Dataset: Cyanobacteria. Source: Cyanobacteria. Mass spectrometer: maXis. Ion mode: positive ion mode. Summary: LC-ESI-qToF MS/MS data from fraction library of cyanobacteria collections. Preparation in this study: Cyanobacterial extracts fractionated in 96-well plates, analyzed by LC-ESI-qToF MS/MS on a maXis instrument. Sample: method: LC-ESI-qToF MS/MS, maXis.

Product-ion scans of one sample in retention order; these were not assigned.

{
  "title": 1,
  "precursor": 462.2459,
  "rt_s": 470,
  "mass_to_charge": [208.9890, 442.2563, 462.2401],
  "relInt": [1, 1, 100]
}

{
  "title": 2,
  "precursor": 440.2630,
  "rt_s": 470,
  "mass_to_charge": [83.0692, 117.0559, 127.0072, 135.0647, 142.9391, 145.0336, 148.0753, 149.0583, 149.0884, 159.0380, 166.0843, 177.0526, 178.0543, 179.0648, 185.0364, 186.0679, 187.0370, 188.0662, 195.1085, 198.0229, 212.0498, 213.0304, 214.0370, 215.0301, 230.0567, 231.0569, 232.0549, 233.0573, 306.8930, 351.2033, 381.1946, 391.0855, 420.2321, 424.2413, 437.2350, 438.2362],
  "relInt": [6, 8, 7, 7, 6, 8, 8, 7, 6, 6, 13, 52, 15, 14, 7, 10, 10, 10, 8, 7, 10, 64, 8, 23, 100, 27, 32, 11, 8, 7, 6, 7, 6, 8, 8, 12]
}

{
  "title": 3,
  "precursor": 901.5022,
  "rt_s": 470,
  "mass_to_charge": [462.2381, 463.2408, 464.2354, 465.2387, 466.2415, 466.5300],
  "relInt": [100, 31, 37, 14, 2, 2]
}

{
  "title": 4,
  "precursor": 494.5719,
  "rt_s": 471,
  "mass_to_charge": [172.9252, 187.0370, 202.0867, 215.0312, 226.9440, 230.0528, 232.0548, 243.2821, 262.2167, 284.1812, 288.9160, 294.9338, 304.9053, 351.1100, 354.1524, 371.1965, 408.0891, 409.1432, 427.0488, 432.7478, 454.1850, 454.2953, 463.2818, 467.2702, 469.1652, 483.4865, 492.2497, 492.5326],
  "relInt": [48, 39, 40, 35, 38, 63, 36, 28, 30, 33, 100, 30, 40, 35, 36, 32, 41, 34, 30, 32, 31, 31, 54, 35, 30, 31, 36, 28]
}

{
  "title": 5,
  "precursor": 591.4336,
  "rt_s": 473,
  "mass_to_charge": [61.9960, 123.0790, 148.1226, 155.0645, 217.1933, 233.1543, 243.1298, 266.1599, 279.1918, 285.2422, 293.1827, 297.1183, 319.0575, 325.2017, 330.0941, 335.1360, 335.2173, 348.2811, 366.9138, 367.7339, 417.2911, 434.8865, 453.2180, 462.2352, 463.0973, 468.3503, 473.8496, 551.8415, 558.2562, 574.4377, 575.4047, 588.3192, 588.4301, 588.4449, 589.4146, 589.8215],
  "relInt": [63, 45, 42, 48, 58, 52, 64, 44, 46, 49, 41, 46, 41, 44, 55, 41, 91, 52, 54, 59, 44, 51, 46, 56, 54, 45, 44, 55, 46, 41, 41, 52, 42, 78, 100, 48]
}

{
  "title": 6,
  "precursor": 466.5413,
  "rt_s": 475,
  "mass_to_charge": [147.0875, 158.9649, 168.0549, 200.9901, 213.1786, 226.9566, 242.8937, 243.9416, 244.8674, 271.9184, 273.0979, 283.1716, 288.9244, 302.1653, 307.8700, 321.1261, 332.9059, 338.2253, 354.7250, 381.1862, 391.7937, 424.1492, 428.2746, 434.2798, 436.0948, 436.2527, 437.2644, 443.1347, 449.6949, 463.2749, 463.3667, 463.7789, 464.1082, 464.1961, 464.2343, 464.2999],
  "relInt": [50, 37, 40, 38, 38, 43, 50, 54, 40, 41, 48, 37, 39, 58, 54, 48, 39, 54, 68, 66, 41, 53, 51, 49, 38, 44, 40, 45, 38, 80, 40, 100, 41, 40, 30, 50]
}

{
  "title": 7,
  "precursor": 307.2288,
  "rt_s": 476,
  "mass_to_charge": [139.8785, 146.0705, 149.0953, 159.1053, 172.1066, 180.9408, 207.1339, 217.1958, 243.1201, 243.2163, 247.9415, 259.2397, 260.2441, 267.2907, 271.2327, 272.8807, 280.0119, 287.1104, 295.1519, 305.1549, 305.2459],
  "relInt": [15, 11, 17, 14, 13, 11, 17, 16, 12, 12, 15, 43, 14, 11, 11, 13, 11, 17, 12, 100, 35]
}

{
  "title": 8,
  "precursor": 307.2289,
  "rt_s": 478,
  "mass_to_charge": [64.9307, 107.0878, 137.0915, 177.1592, 219.9887, 225.9055, 231.0801, 231.9008, 233.1178, 243.9310, 245.0919, 247.0401, 247.0839, 259.2383, 259.2683, 268.0823, 279.1769, 287.1006, 287.1512, 288.1166, 295.1591, 305.1538, 305.2483],
  "relInt": [13, 14, 10, 11, 8, 8, 8, 10, 11, 11, 10, 11, 7, 22, 11, 8, 13, 10, 8, 12, 8, 100, 25]
}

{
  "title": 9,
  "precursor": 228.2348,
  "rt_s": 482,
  "mass_to_charge": [98.9501, 117.9834, 135.1176, 138.9690, 139.9892, 143.9614, 145.9266, 146.9257, 155.9702, 163.9494, 168.9565, 185.1314, 186.9552, 187.9522, 189.0836, 196.2050, 208.9453, 210.2160, 213.1610, 223.1257, 228.2319],
  "relInt": [6, 8, 6, 7, 6, 9, 14, 6, 6, 8, 8, 8, 20, 6, 6, 7, 6, 5, 5, 6, 100]
}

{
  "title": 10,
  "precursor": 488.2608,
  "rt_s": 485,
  "mass_to_charge": [125.9639, 133.0803, 140.1023, 214.0455, 238.9303, 273.1242, 308.0511, 310.0595, 331.9297, 354.3129, 365.1391, 382.0922, 406.1648, 419.2324, 427.2497, 439.3762, 441.2932, 449.0241, 454.2436, 469.2696, 471.2403, 472.1394, 476.7087, 485.2605, 485.2773],
  "relInt": [79, 84, 64, 73, 100, 80, 63, 84, 84, 70, 66, 73, 66, 89, 68, 71, 73, 68, 100, 52, 84, 73, 70, 82, 75]
}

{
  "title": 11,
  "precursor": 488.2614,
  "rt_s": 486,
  "mass_to_charge": [221.2159, 232.0437, 247.1626, 251.1966, 265.9753, 301.1705, 320.0720, 336.8658, 346.3935, 351.3217, 406.1617, 409.1958, 410.8562, 421.1591, 436.3411, 467.3522, 468.2696, 471.3148, 485.2911, 485.7910, 486.2886, 486.3352, 488.2551],
  "relInt": [5, 4, 4, 5, 5, 5, 4, 5, 5, 3, 4, 5, 4, 4, 4, 4, 4, 5, 3, 4, 5, 4, 100]
}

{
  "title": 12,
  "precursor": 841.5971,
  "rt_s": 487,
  "mass_to_charge": [158.9603, 226.9532, 290.9246, 318.0420, 336.7927, 356.9109, 360.1520, 371.8835, 375.3112, 376.3163, 404.1026, 406.2098, 420.8814, 424.8966, 430.9034, 437.1397, 447.9124, 488.2525, 489.2535, 490.2507, 491.2596, 494.3214, 494.5826, 513.3298, 543.3054, 573.3353, 609.8810, 614.3868, 643.6920, 667.3871, 670.8210, 726.7805, 730.4177, 732.7379, 773.7465, 809.7264],
  "relInt": [5, 4, 4, 4, 4, 4, 4, 5, 4, 10, 5, 4, 4, 4, 5, 4, 4, 100, 38, 41, 12, 4, 4, 4, 4, 5, 4, 4, 4, 4, 4, 6, 4, 4, 4, 4]
}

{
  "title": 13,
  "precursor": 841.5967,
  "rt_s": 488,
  "mass_to_charge": [189.0787, 246.8467, 265.9637, 276.8247, 295.1700, 376.3127, 390.0671, 404.6750, 440.3123, 461.2539, 468.8725, 483.1018, 488.1414, 488.2537, 489.2569, 490.0693, 490.2543, 491.2558, 522.6022, 566.8845, 584.3586, 634.9006, 654.3605, 666.2977, 702.8735, 703.8597, 710.0884, 771.3624, 804.2591],
  "relInt": [8, 9, 8, 9, 8, 12, 6, 7, 7, 8, 8, 8, 8, 100, 48, 9, 21, 6, 7, 5, 7, 8, 7, 7, 5, 7, 9, 8, 8]
}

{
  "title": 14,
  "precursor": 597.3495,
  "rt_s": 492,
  "mass_to_charge": [91.0561, 130.1574, 130.9875, 142.0595, 157.1031, 167.0756, 217.0784, 224.1375, 226.9442, 232.1277, 233.1507, 259.9523, 273.1830, 276.9096, 277.2177, 297.1966, 332.8836, 362.8449, 376.3360, 424.8951, 444.7024, 461.9875, 470.2550, 483.2617, 485.9519, 528.2618, 528.8521, 532.1343, 566.8890, 572.8519, 580.7917, 581.1275, 594.6541, 595.3047, 595.3831, 595.8486],
  "relInt": [34, 34, 27, 32, 36, 30, 28, 26, 36, 30, 34, 28, 31, 30, 30, 28, 32, 41, 30, 26, 35, 37, 26, 31, 30, 28, 30, 28, 30, 27, 32, 28, 29, 44, 100, 28]
}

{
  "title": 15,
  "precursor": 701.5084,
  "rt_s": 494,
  "mass_to_charge": [151.1045, 158.9734, 222.9294, 226.9490, 266.1269, 332.9236, 333.1234, 363.1787, 389.2288, 392.3014, 412.2477, 430.9228, 433.3098, 439.1628, 452.0822, 466.2712, 476.2562, 480.2345, 496.8807, 497.7551, 498.9103, 503.4068, 517.3851, 518.3898, 519.3952, 550.8262, 553.8854, 585.1987, 637.3730, 656.2380, 657.4214, 672.3350, 683.4811, 697.4086, 699.3735, 699.4717],
  "relInt": [85, 76, 53, 85, 59, 77, 64, 73, 67, 47, 61, 76, 56, 53, 62, 76, 53, 55, 58, 61, 59, 44, 48, 80, 65, 55, 64, 62, 64, 55, 53, 65, 50, 58, 65, 100]
}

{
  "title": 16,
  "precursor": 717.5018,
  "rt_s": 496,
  "mass_to_charge": [158.9597, 196.1100, 204.1454, 226.9503, 236.9712, 265.9558, 279.1365, 291.2393, 306.8850, 325.2548, 327.2284, 334.8766, 357.1691, 375.1979, 404.2971, 424.9031, 447.9149, 454.8242, 467.1913, 486.0134, 516.3660, 527.9188, 528.2481, 619.3574, 621.3602, 640.3661, 647.3304, 648.2878, 651.2355, 661.3260, 661.5000, 699.4725, 700.4874, 702.4899, 714.4540, 715.4556],
  "relInt": [19, 22, 25, 21, 18, 26, 18, 20, 20, 18, 21, 19, 20, 18, 19, 19, 19, 18, 19, 18, 26, 17, 21, 18, 18, 19, 18, 26, 17, 20, 17, 100, 43, 18, 21, 39]
}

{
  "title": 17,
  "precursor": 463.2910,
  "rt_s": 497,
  "mass_to_charge": [147.9915, 157.1481, 310.1783, 335.0988, 363.3114, 391.2733, 393.2206, 396.2615, 425.1124, 425.2273, 433.3055, 447.2791, 461.2786],
  "relInt": [59, 100, 83, 70, 71, 85, 63, 71, 70, 81, 64, 68, 68]
}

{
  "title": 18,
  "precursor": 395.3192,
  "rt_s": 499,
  "mass_to_charge": [122.0917, 191.9104, 194.0116, 199.1264, 211.0394, 235.8484, 237.0113, 240.8662, 272.1088, 282.9607, 285.7026, 287.1915, 302.8127, 308.1909, 325.2121, 329.2301, 358.3592, 361.2965, 362.1894, 377.3180, 378.3044, 393.2097, 395.3133],
  "relInt": [4, 4, 5, 4, 5, 4, 5, 4, 4, 5, 6, 5, 5, 6, 5, 4, 4, 4, 4, 4, 5, 40, 100]
}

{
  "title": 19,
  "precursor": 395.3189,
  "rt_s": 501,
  "mass_to_charge": [93.0825, 129.8535, 139.1123, 162.0235, 179.1916, 220.1540, 230.0858, 260.9577, 269.1033, 278.9575, 326.2109, 329.0064, 329.1906, 334.9500, 339.2108, 340.8329, 346.7078, 354.2493, 362.1901, 367.3446, 368.9064, 392.2786, 393.1581, 393.2079, 393.2903, 393.3200, 393.7424],
  "relInt": [13, 9, 10, 8, 7, 11, 8, 9, 9, 8, 8, 12, 10, 8, 8, 11, 7, 9, 9, 9, 10, 8, 8, 100, 8, 9, 8]
}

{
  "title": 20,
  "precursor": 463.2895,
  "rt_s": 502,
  "mass_to_charge": [123.0524, 160.0433, 194.9610, 214.2519, 251.8148, 253.0512, 257.0722, 269.1686, 314.8478, 352.3227, 362.9253, 381.1009, 395.3160, 396.9836, 460.2444, 461.2136, 461.2983, 461.3512, 461.3940],
  "relInt": [73, 49, 49, 58, 60, 55, 57, 45, 48, 49, 53, 53, 38, 47, 31, 45, 100, 53, 48]
}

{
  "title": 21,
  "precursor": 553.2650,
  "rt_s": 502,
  "mass_to_charge": [147.1094, 215.1654, 226.9563, 265.9620, 275.8714, 355.3143, 372.2631, 383.2061, 390.1138, 411.1665, 415.8817, 419.1815, 420.2098, 432.7848, 441.2017, 443.2568, 455.1566, 473.8021, 479.1677, 485.2778, 489.1262, 489.8704, 505.8171, 509.3686, 550.2532, 550.2999, 550.8613, 551.2294, 551.2621, 551.3550],
  "relInt": [19, 19, 23, 19, 20, 18, 22, 22, 29, 24, 23, 38, 20, 23, 20, 19, 23, 19, 19, 19, 20, 19, 19, 20, 19, 21, 25, 18, 22, 100]
}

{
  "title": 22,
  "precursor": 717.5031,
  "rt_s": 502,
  "mass_to_charge": [132.0835, 158.9604, 212.0673, 226.9629, 247.2092, 252.2321, 264.9049, 264.9373, 323.1735, 376.3255, 434.2850, 435.1191, 439.8942, 441.7788, 441.9127, 465.2758, 471.2797, 475.3674, 498.8404, 506.2783, 508.3000, 516.8526, 531.3635, 532.3592, 533.3900, 643.9539, 658.3726, 670.4131, 673.4623, 699.4757, 699.5512, 700.4832, 714.3740, 715.3052, 715.4724, 717.4926],
  "relInt": [3, 5, 3, 6, 5, 4, 5, 4, 4, 5, 5, 4, 3, 5, 4, 4, 5, 3, 3, 4, 3, 4, 7, 3, 4, 3, 3, 4, 4, 5, 4, 5, 3, 3, 33, 100]
}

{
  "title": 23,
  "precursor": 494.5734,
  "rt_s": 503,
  "mass_to_charge": [114.1243, 177.0667, 178.0532, 195.1418, 203.9043, 213.0310, 226.9545, 230.0607, 231.0712, 232.0544, 242.2834, 270.3147, 278.0974, 287.1447, 288.9229, 300.8041, 424.8797, 454.2229, 478.8714, 491.3076, 492.2609, 492.2937, 492.3492, 492.4155],
  "relInt": [21, 20, 20, 21, 22, 100, 22, 35, 29, 29, 24, 43, 22, 22, 29, 30, 21, 27, 30, 23, 20, 40, 21, 20]
}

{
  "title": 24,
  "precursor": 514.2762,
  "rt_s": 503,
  "mass_to_charge": [169.9673, 195.1112, 217.0878, 217.9566, 226.9509, 234.0914, 246.9402, 259.2791, 264.1797, 268.9631, 301.1771, 303.0764, 327.2006, 330.2823, 347.1307, 385.9188, 427.1843, 439.2390, 444.1917, 448.8728, 470.8089, 511.5630, 511.8242, 512.2836, 512.3196, 514.2693],
  "relInt": [6, 6, 6, 9, 7, 9, 8, 8, 8, 7, 6, 9, 7, 7, 6, 7, 7, 7, 7, 8, 8, 7, 7, 9, 9, 100]
}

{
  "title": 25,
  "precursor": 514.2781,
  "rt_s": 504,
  "mass_to_charge": [121.0976, 133.0873, 158.9626, 221.1091, 226.9459, 237.8089, 243.9343, 266.0269, 270.9874, 274.0166, 284.2682, 292.9545, 299.0152, 327.9316, 345.1311, 355.2242, 359.9362, 365.1584, 376.2057, 379.1144, 394.4381, 400.8558, 402.8068, 405.2111, 466.0016, 474.1747, 477.2742, 494.2987, 500.3306, 505.5753, 511.2733, 512.2938],
  "relInt": [57, 60, 100, 47, 76, 51, 48, 56, 47, 63, 38, 49, 41, 38, 43, 44, 40, 42, 38, 42, 62, 41, 51, 59, 40, 40, 58, 41, 46, 46, 32, 44]
}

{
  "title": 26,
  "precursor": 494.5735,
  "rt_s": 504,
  "mass_to_charge": [121.0647, 134.0626, 138.9880, 149.0494, 149.1004, 157.0387, 159.0379, 164.0490, 166.0794, 176.1118, 177.0524, 177.0799, 179.0772, 185.0307, 188.0344, 194.0812, 213.0270, 215.0225, 216.0391, 228.1157, 230.0594, 231.0518, 232.0562, 242.2957, 263.0874, 270.3128, 288.9247, 289.9304, 313.1657, 356.9112, 362.9217, 431.8164, 439.2848, 463.2987, 475.9403, 492.2851],
  "relInt": [22, 31, 22, 22, 29, 24, 26, 43, 28, 24, 80, 31, 26, 24, 26, 49, 35, 30, 26, 32, 100, 47, 41, 24, 22, 31, 40, 34, 24, 34, 22, 26, 29, 37, 24, 73]
}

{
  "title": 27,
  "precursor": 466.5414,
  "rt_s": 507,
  "mass_to_charge": [90.9841, 134.0695, 146.0923, 156.1445, 178.1646, 185.0847, 188.0425, 195.0999, 214.2494, 227.2026, 238.8996, 242.2858, 252.8866, 293.2916, 298.2686, 315.1834, 332.9205, 332.9496, 373.2098, 377.8402, 382.8319, 386.2978, 388.9860, 419.2244, 422.8550, 424.1371, 425.1460, 427.0770, 438.2381, 439.1802, 446.8422, 463.2731, 463.3037, 463.7740, 464.1684, 464.2773],
  "relInt": [39, 43, 45, 36, 36, 41, 33, 32, 41, 34, 34, 44, 36, 36, 41, 39, 33, 41, 48, 36, 39, 32, 34, 36, 39, 40, 35, 45, 68, 39, 38, 69, 100, 65, 39, 74]
}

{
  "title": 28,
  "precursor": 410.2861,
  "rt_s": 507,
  "mass_to_charge": [165.1213, 165.9279, 181.1123, 302.9895, 311.2032, 321.2083, 349.1692, 364.9148, 371.1692, 391.3606, 407.2004, 408.1931],
  "relInt": [67, 59, 74, 70, 62, 66, 80, 85, 100, 62, 75, 57]
}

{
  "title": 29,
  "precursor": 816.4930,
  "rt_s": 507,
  "mass_to_charge": [133.9888, 226.9556, 227.9562, 309.7899, 316.2090, 359.2302, 367.2644, 384.1649, 396.3097, 397.2295, 412.2606, 442.2627, 443.2708, 450.1637, 457.2520, 462.2365, 473.1045, 474.7856, 477.2315, 479.4156, 503.0541, 515.2894, 525.2616, 543.2889, 548.9742, 554.8376, 589.7391, 621.4705, 648.3448, 683.9512, 721.4073, 728.0674, 746.8245, 780.5085, 797.3690, 813.6317],
  "relInt": [39, 33, 27, 50, 27, 33, 50, 34, 31, 45, 32, 31, 30, 32, 32, 29, 29, 29, 29, 28, 27, 56, 33, 100, 32, 32, 29, 30, 33, 34, 38, 41, 28, 31, 31, 31]
}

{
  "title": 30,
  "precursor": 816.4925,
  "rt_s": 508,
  "mass_to_charge": [144.9444, 158.9647, 165.0520, 189.0889, 200.9503, 226.9481, 255.1733, 256.9697, 270.9769, 301.1556, 364.0820, 377.9015, 391.8641, 394.2119, 411.2744, 424.8950, 430.9122, 432.8334, 435.1471, 454.2090, 459.2495, 459.9279, 460.2182, 476.2018, 478.2272, 480.7711, 488.8125, 525.2881, 556.7887, 634.4318, 636.7651, 671.3497, 683.3152, 745.4344, 763.5023, 813.4539],
  "relInt": [39, 43, 100, 49, 48, 65, 41, 39, 47, 47, 44, 46, 45, 45, 39, 53, 51, 45, 41, 50, 41, 47, 49, 40, 43, 42, 40, 41, 53, 50, 39, 44, 40, 40, 39, 41]
}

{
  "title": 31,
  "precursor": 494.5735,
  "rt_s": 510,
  "mass_to_charge": [96.0513, 131.0695, 177.1138, 183.1022, 220.9310, 221.1618, 226.9472, 227.0072, 239.0838, 242.1867, 242.2809, 244.8329, 270.3122, 288.9221, 311.1711, 314.2013, 349.2578, 356.9133, 384.2461, 410.1732, 447.3169, 452.6663, 457.3145, 460.2395, 464.3091, 465.7555, 477.3643, 491.2896, 492.3126],
  "relInt": [46, 48, 48, 42, 80, 41, 89, 56, 37, 39, 47, 47, 40, 52, 39, 55, 44, 97, 49, 44, 39, 40, 47, 48, 42, 47, 39, 66, 100]
}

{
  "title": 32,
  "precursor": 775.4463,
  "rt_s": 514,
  "mass_to_charge": [156.8369, 158.9706, 238.2882, 245.1858, 247.0499, 264.9958, 299.1601, 363.1913, 383.2221, 387.0264, 398.2781, 399.2111, 400.2114, 400.2667, 401.2037, 402.2074, 443.9405, 448.8268, 504.2834, 516.2786, 544.7397, 603.8061, 614.4952, 619.8600, 661.2413, 722.7670, 728.7778, 754.8732, 771.4863, 771.5389, 772.4127, 772.4718, 772.5400, 772.5841, 773.4774, 773.5278],
  "relInt": [6, 9, 9, 9, 9, 8, 7, 7, 6, 8, 7, 100, 30, 6, 17, 7, 7, 6, 7, 7, 7, 6, 6, 7, 7, 6, 6, 11, 18, 8, 7, 8, 10, 9, 8, 14]
}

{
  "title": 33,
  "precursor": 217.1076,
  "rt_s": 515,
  "mass_to_charge": [144.1551, 145.9625, 166.0434, 176.0986, 178.1275, 189.0866, 215.1228],
  "relInt": [54, 63, 63, 50, 49, 68, 100]
}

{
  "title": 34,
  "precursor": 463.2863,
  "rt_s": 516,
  "mass_to_charge": [158.9600, 172.0546, 221.9740, 224.1023, 241.0116, 242.2894, 247.9795, 270.3095, 332.8262, 354.7216, 377.7398, 401.8525, 419.7545, 443.2775, 456.3206, 461.2359, 461.3556],
  "relInt": [65, 65, 78, 65, 69, 66, 82, 60, 65, 54, 56, 66, 59, 56, 94, 100, 54]
}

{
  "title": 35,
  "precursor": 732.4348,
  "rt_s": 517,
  "mass_to_charge": [131.0811, 157.1582, 158.9705, 161.0974, 226.9523, 256.9571, 286.0693, 316.1769, 321.1652, 339.8303, 360.8312, 370.2874, 381.1161, 398.2652, 400.2179, 421.0395, 424.3335, 430.9022, 456.2435, 460.9063, 463.8808, 473.2599, 476.2137, 477.2253, 478.2233, 479.2084, 523.3517, 596.3061, 603.3743, 618.9569, 646.0000, 650.1954, 701.5150, 707.3998, 713.5392, 728.4487],
  "relInt": [19, 23, 17, 27, 40, 16, 18, 21, 17, 18, 23, 17, 17, 30, 18, 20, 18, 25, 22, 17, 20, 20, 100, 48, 31, 19, 20, 17, 31, 21, 18, 18, 18, 17, 23, 32]
}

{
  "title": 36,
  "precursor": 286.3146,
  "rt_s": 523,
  "mass_to_charge": [105.0682, 112.0770, 157.9622, 161.0945, 175.9764, 183.0319, 193.1166, 201.8878, 216.9226, 220.9395, 242.1832, 243.1257, 248.8820, 249.2244, 253.1928, 254.1628, 264.9199, 268.2965, 269.1742, 284.2896],
  "relInt": [28, 31, 24, 24, 29, 27, 25, 28, 31, 27, 25, 18, 27, 35, 22, 30, 29, 31, 25, 100]
}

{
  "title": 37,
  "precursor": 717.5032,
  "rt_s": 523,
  "mass_to_charge": [158.9644, 207.1133, 226.9513, 242.1120, 252.9427, 258.1574, 362.9278, 367.1297, 381.0490, 430.9258, 436.3428, 460.2744, 468.2623, 510.7913, 531.3599, 557.2057, 566.8739, 612.4560, 645.7200, 698.5273, 699.4774, 700.4821, 703.3330, 714.4028, 715.2063, 715.4704],
  "relInt": [23, 15, 9, 10, 10, 12, 8, 12, 10, 14, 9, 9, 13, 10, 19, 11, 10, 10, 9, 11, 20, 18, 10, 11, 9, 100]
}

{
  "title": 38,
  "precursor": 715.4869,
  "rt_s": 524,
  "mass_to_charge": [128.9496, 226.9455, 260.8858, 288.9127, 336.9367, 366.0966, 388.8430, 405.2191, 439.8585, 455.3454, 457.1352, 466.3516, 495.8240, 505.0852, 505.2827, 511.9161, 515.8821, 516.3207, 520.1946, 528.0959, 531.3619, 532.3629, 534.8086, 589.9106, 613.7467, 645.2291, 647.4554, 654.5854, 661.7492, 690.1146, 700.4792, 701.4585, 711.4317, 712.3956, 712.4318, 713.4341],
  "relInt": [35, 34, 45, 25, 32, 29, 25, 27, 27, 28, 26, 31, 29, 25, 23, 26, 28, 26, 29, 26, 100, 23, 32, 31, 28, 28, 30, 31, 26, 31, 23, 23, 68, 25, 49, 23]
}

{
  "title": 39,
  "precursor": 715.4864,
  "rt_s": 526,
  "mass_to_charge": [133.9814, 158.9704, 197.9704, 207.0961, 226.9530, 268.0455, 310.9037, 319.2091, 332.1608, 351.2127, 362.9278, 401.9467, 421.7697, 437.1872, 442.8579, 478.2249, 505.2818, 514.7980, 515.3735, 515.9141, 531.3690, 532.3702, 552.3631, 565.1266, 577.8689, 586.0645, 602.3317, 603.7197, 635.7097, 651.4224, 673.4800, 699.4826, 700.4824, 711.4349, 712.4348, 713.4422],
  "relInt": [43, 40, 35, 39, 79, 40, 51, 37, 37, 44, 36, 37, 43, 34, 44, 38, 35, 38, 35, 46, 100, 43, 37, 40, 35, 60, 47, 37, 35, 39, 36, 60, 52, 38, 44, 36]
}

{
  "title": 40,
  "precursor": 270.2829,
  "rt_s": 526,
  "mass_to_charge": [156.9657, 230.2540, 230.8524, 230.9946, 237.1332],
  "relInt": [100, 70, 94, 98, 90]
}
